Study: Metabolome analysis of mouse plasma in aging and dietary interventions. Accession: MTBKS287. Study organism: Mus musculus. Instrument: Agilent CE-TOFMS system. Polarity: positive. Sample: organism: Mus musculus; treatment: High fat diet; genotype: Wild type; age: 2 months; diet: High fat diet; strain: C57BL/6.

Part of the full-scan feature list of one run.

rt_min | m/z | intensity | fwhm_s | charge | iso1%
14.86 | 151.094 | 5.0e3 | 114 | - | -
14.86 | 93.050 | 4.2e3 | 11 | - | -
14.86 | 87.082 | 2.8e3 | 19 | - | -
14.86 | 67.238 | 2.7e3 | 7 | - | -
14.87 | 244.097 | 3.0e3 | 5 | - | -
14.89 | 64.022 | 2.6e3 | 9 | - | -
14.90 | 67.361 | 2.4e3 | 7 | - | -
14.92 | 101.012 | 2.4e3 | 8 | - | -
14.93 | 202.182 | 2.5e3 | 7 | - | -
14.94 | 203.083 | 2.6e3 | 11 | - | -
14.95 | 66.606 | 4.8e3 | 14 | - | -
14.95 | 66.563 | 4.8e3 | 5 | - | -
14.95 | 311.260 | 4.1e3 | 7 | - | -
14.96 | 487.358 | 3.1e3 | 30 | - | -
14.96 | 101.009 | 2.6e3 | 27 | - | -
14.96 | 297.245 | 2.5e3 | 9 | - | -
14.96 | 267.234 | 2.4e3 | 39 | - | -
14.96 | 67.455 | 2.3e3 | 6 | - | -
14.97 | 311.254 | 4.4e3 | 17 | 1 | 26
14.98 | 116.996 | 4.7e3 | 6 | - | -
14.98 | 152.047 | 3.6e3 | 327 | - | -
15.00 | 68.022 | 3.9e3 | 7 | - | -
15.03 | 93.054 | 4.4e3 | 13 | - | -
15.03 | 165.013 | 2.8e3 | 5 | - | -
15.04 | 311.260 | 4.2e3 | 4 | - | -
15.04 | 385.290 | 2.5e3 | 13 | - | -
15.05 | 197.229 | 2.5e3 | 247 | - | -
15.06 | 65.705 | 1.5e4 | 5 | - | -
15.07 | 55.037 | 1.0e4 | 6 | - | -
15.07 | 107.069 | 3.6e3 | 12 | - | -
15.08 | 93.050 | 4.1e3 | 31 | - | -
15.09 | 183.210 | 2.4e3 | 9 | - | -
15.10 | 385.297 | 2.3e3 | 18 | - | -
15.12 | 66.028 | 8.5e3 | 4 | - | -
15.12 | 355.280 | 5.9e3 | 18 | - | -
15.12 | 311.254 | 4.7e3 | 14 | - | -
15.12 | 64.980 | 2.7e3 | 9 | - | -
15.12 | 68.076 | 2.4e3 | 7 | - | -
15.13 | 297.239 | 2.7e3 | 13 | - | -
15.13 | 267.228 | 2.3e3 | 5 | - | -
15.14 | 203.078 | 2.8e3 | 76 | - | -
15.14 | 182.038 | 2.6e3 | 16 | - | -
15.17 | 183.215 | 2.5e3 | 3 | - | -
15.18 | 66.160 | 1.2e4 | 7 | - | -
15.18 | 413.323 | 3.4e3 | 22 | - | -
15.19 | 107.072 | 3.5e3 | 10 | - | -
15.22 | 68.017 | 4.1e3 | 13 | - | -
15.22 | 68.076 | 2.7e3 | 6 | - | -
15.24 | 133.035 | 1.6e4 | 108 | - | -
15.24 | 223.101 | 2.7e3 | 28 | - | -
15.24 | 251.079 | 2.4e3 | 4 | - | -
15.25 | 93.092 | 4.9e3 | 128 | - | -
15.25 | 87.082 | 2.4e3 | 19 | - | -
15.26 | 116.996 | 4.7e3 | 21 | - | -
15.27 | 65.789 | 1.2e4 | 6 | - | -
15.27 | 311.260 | 3.8e3 | 5 | - | -
15.29 | 129.029 | 1.1e4 | 8 | - | -
15.29 | 65.967 | 9.0e3 | 3 | - | -
15.29 | 66.733 | 3.9e3 | 7 | - | -
15.29 | 487.358 | 2.6e3 | 21 | - | -
15.32 | 60.046 | 2.4e3 | 7 | - | -
15.33 | 240.145 | 5.3e3 | 6 | - | -
15.34 | 107.062 | 6.4e3 | 4 | - | -
15.34 | 128.034 | 2.3e3 | 6 | - | -
15.36 | 487.365 | 2.5e3 | 5 | - | -
15.36 | 101.012 | 2.5e3 | 7 | - | -
15.37 | 311.254 | 4.0e3 | 8 | - | -
15.37 | 64.018 | 2.8e3 | 31 | - | -
15.38 | 223.108 | 2.3e3 | 7 | - | -
15.39 | 246.209 | 3.9e3 | 10 | 1 | 16
15.43 | 252.180 | 8.9e3 | 7 | - | -
15.43 | 66.512 | 4.9e3 | 6 | - | -
15.44 | 72.081 | 8.6e3 | 4 | - | -
15.44 | 140.071 | 3.9e3 | 6 | - | -
15.46 | 66.024 | 8.4e3 | 10 | - | -
15.46 | 67.181 | 3.0e3 | 5 | - | -
15.46 | 83.149 | 2.6e3 | 22 | - | -
15.48 | 182.037 | 2.6e3 | 5 | - | -
15.49 | 107.069 | 3.7e3 | 7 | - | -
15.49 | 162.990 | 3.5e3 | 5 | - | -
15.49 | 101.013 | 2.7e3 | 11 | - | -
15.49 | 137.032 | 2.6e3 | 39 | - | -
15.50 | 66.775 | 3.8e3 | 6 | - | -
15.53 | 251.073 | 2.7e3 | 17 | - | -
15.53 | 67.342 | 2.5e3 | 5 | - | -
15.54 | 67.318 | 2.4e3 | 10 | - | -
15.55 | 182.032 | 2.9e3 | 5 | - | -
15.56 | 165.015 | 3.0e3 | 6 | - | -
15.57 | 64.980 | 2.7e3 | 6 | - | -
15.58 | 311.260 | 4.1e3 | 13 | - | -
15.58 | 164.984 | 2.3e3 | 6 | - | -
15.59 | 68.021 | 4.0e3 | 11 | - | -
15.59 | 297.245 | 2.8e3 | 39 | - | -
15.60 | 55.037 | 9.8e3 | 11 | - | -
15.60 | 413.323 | 3.5e3 | 35 | - | -
15.62 | 116.996 | 4.9e3 | 7 | - | -
15.62 | 67.181 | 3.3e3 | 4 | - | -
15.62 | 101.009 | 2.7e3 | 20 | - | -
15.64 | 251.073 | 3.0e3 | 28 | - | -
15.65 | 258.209 | 3.1e3 | 6 | - | -
15.66 | 487.365 | 3.3e3 | 18 | - | -
15.66 | 83.149 | 2.6e3 | 10 | - | -
15.67 | 311.254 | 4.7e3 | 7 | - | -
15.68 | 68.071 | 2.5e3 | 7 | - | -
15.68 | 165.015 | 2.5e3 | 4 | - | -
15.70 | 66.024 | 8.5e3 | 3 | - | -
15.72 | 66.813 | 3.5e3 | 6 | - | -
15.74 | 93.050 | 4.4e3 | 9 | - | -
15.74 | 162.995 | 3.4e3 | 11 | - | -
15.75 | 266.199 | 4.0e3 | 5 | - | -
15.75 | 135.028 | 3.7e3 | 289 | - | -
15.75 | 86.098 | 3.7e3 | 5 | - | -
15.75 | 162.990 | 3.6e3 | 5 | - | -
15.80 | 66.690 | 4.1e3 | 9 | - | -
15.80 | 66.983 | 3.3e3 | 5 | - | -
15.82 | 66.846 | 3.7e3 | 8 | - | -
15.82 | 165.015 | 2.5e3 | 7 | - | -
15.83 | 443.334 | 4.4e3 | 133 | - | -
15.83 | 311.253 | 4.4e3 | 6 | - | -
15.83 | 130.086 | 3.9e3 | 5 | - | -
15.83 | 87.082 | 2.6e3 | 27 | - | -
15.83 | 297.238 | 2.4e3 | 5 | - | -
15.83 | 84.077 | 2.3e3 | 153 | - | -
15.84 | 130.090 | 4.2e3 | 5 | - | -
15.84 | 66.959 | 3.1e3 | 7 | - | -
15.84 | 117.010 | 2.8e3 | 4 | - | -
15.86 | 162.990 | 3.1e3 | 5 | - | -
15.86 | 64.905 | 2.3e3 | 4 | - | -
15.87 | 97.216 | 2.3e3 | 7 | - | -
15.88 | 67.204 | 2.9e3 | 6 | - | -
15.89 | 68.071 | 2.8e3 | 4 | - | -
15.89 | 67.370 | 2.5e3 | 5 | - | -
15.90 | 266.199 | 5.7e3 | 5 | - | -
15.90 | 132.343 | 2.4e3 | 4 | - | -
15.92 | 86.098 | 4.2e3 | 6 | - | -
15.92 | 93.053 | 3.7e3 | 6 | - | -
15.92 | 154.085 | 2.6e3 | 6 | - | -
15.92 | 125.043 | 2.3e3 | 6 | - | -
15.93 | 165.007 | 2.8e3 | 35 | - | -
15.93 | 67.399 | 2.5e3 | 5 | - | -
15.94 | 97.171 | 3.7e3 | 61 | - | -
15.95 | 66.728 | 3.9e3 | 5 | - | -
15.95 | 101.012 | 2.9e3 | 11 | - | -
15.96 | 66.024 | 8.8e3 | 9 | - | -
15.96 | 66.371 | 6.1e3 | 5 | - | -
15.96 | 66.898 | 3.2e3 | 7 | - | -
15.96 | 165.014 | 2.7e3 | 5 | - | -
15.96 | 84.962 | 2.7e3 | 38 | - | -
15.97 | 101.009 | 2.6e3 | 14 | - | -
15.98 | 182.033 | 2.9e3 | 27 | - | -
16.00 | 66.305 | 6.8e3 | 4 | - | -
16.00 | 67.342 | 2.4e3 | 7 | - | -
16.02 | 66.389 | 6.2e3 | 8 | - | -
16.02 | 68.020 | 4.0e3 | 5 | - | -
16.02 | 107.072 | 3.7e3 | 45 | - | -
16.02 | 118.087 | 2.8e3 | 12 | - | -
16.02 | 67.360 | 2.5e3 | 4 | - | -
16.04 | 311.260 | 3.8e3 | 17 | - | -
16.05 | 66.028 | 8.6e3 | 3 | - | -
16.06 | 65.780 | 1.3e4 | 8 | - | -
16.06 | 66.314 | 7.0e3 | 5 | - | -
16.06 | 162.995 | 3.9e3 | 20 | - | -
16.06 | 67.417 | 2.4e3 | 4 | - | -
16.09 | 93.054 | 4.0e3 | 7 | - | -
16.10 | 134.060 | 3.7e3 | 6 | - | -
16.12 | 153.031 | 7.1e3 | 5 | - | -
16.12 | 413.323 | 3.5e3 | 11 | - | -
16.12 | 251.080 | 2.4e3 | 6 | - | -
16.13 | 66.206 | 9.1e3 | 5 | - | -
16.13 | 66.803 | 3.7e3 | 7 | - | -
16.13 | 107.069 | 3.4e3 | 8 | - | -
16.13 | 385.297 | 2.5e3 | 14 | - | -
16.14 | 302.197 | 5.9e3 | 7 | - | -
16.14 | 116.996 | 4.7e3 | 16 | - | -
16.14 | 385.290 | 2.8e3 | 23 | - | -
16.14 | 64.980 | 2.7e3 | 4 | - | -
16.15 | 65.743 | 1.4e4 | 6 | - | -
16.15 | 297.244 | 2.3e3 | 11 | - | -
16.18 | 67.025 | 3.1e3 | 4 | - | -
16.18 | 67.370 | 2.5e3 | 5 | - | -
16.19 | 66.714 | 4.0e3 | 5 | - | -
16.19 | 254.161 | 3.2e3 | 7 | - | -
16.20 | 66.629 | 4.3e3 | 6 | - | -
16.25 | 66.024 | 8.6e3 | 4 | - | -
16.26 | 66.160 | 1.3e4 | 18 | - | -
16.27 | 297.238 | 2.6e3 | 7 | - | -
16.28 | 66.296 | 6.9e3 | 3 | - | -
16.29 | 55.037 | 9.9e3 | 6 | - | -
16.29 | 311.260 | 4.2e3 | 6 | - | -
16.29 | 107.072 | 3.3e3 | 12 | - | -
16.30 | 66.653 | 4.2e3 | 11 | - | -
16.30 | 68.019 | 4.1e3 | 15 | - | -
16.32 | 66.446 | 5.6e3 | 7 | - | -
16.32 | 93.050 | 4.1e3 | 4 | - | -
16.32 | 162.990 | 3.5e3 | 10 | - | -
16.33 | 66.230 | 8.1e3 | 6 | - | -
16.33 | 117.009 | 2.7e3 | 6 | - | -
16.34 | 355.280 | 5.8e3 | 84 | - | -
16.34 | 87.084 | 2.4e3 | 7 | - | -
16.34 | 203.084 | 2.3e3 | 5 | - | -
